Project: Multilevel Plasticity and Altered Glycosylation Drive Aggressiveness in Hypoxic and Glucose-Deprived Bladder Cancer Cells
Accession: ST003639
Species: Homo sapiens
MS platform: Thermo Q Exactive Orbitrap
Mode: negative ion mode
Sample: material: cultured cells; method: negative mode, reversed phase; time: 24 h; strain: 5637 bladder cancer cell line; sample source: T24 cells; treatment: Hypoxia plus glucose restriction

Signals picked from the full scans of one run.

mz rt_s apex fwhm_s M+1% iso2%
208.9611 1061 6.3e4 22 - -
326.8535 1062 6.5e4 19 - -
318.7995 1062 5.6e4 7 - -
135.9013 1063 5.6e4 9 - -
252.9040 1063 5.3e4 8 - -
178.9930 1065 2.0e5 11 - -
244.9141 1065 6.3e4 12 - -
290.9351 1065 5.9e4 5 - -
176.9619 1066 7.8e4 9 - -
526.7487 1066 7.7e4 13 - -
322.8918 1067 6.2e4 11 - -
322.8644 1067 5.8e4 7 - -
272.9600 1067 5.7e4 11 - -
333.8962 1067 5.3e4 12 - -
263.8664 1069 6.6e4 28 - -
121.9059 1069 5.9e4 12 - -
275.9182 1070 6.6e4 26 - -
165.9023 1073 5.9e4 11 - -
296.8407 1074 5.0e4 8 - -
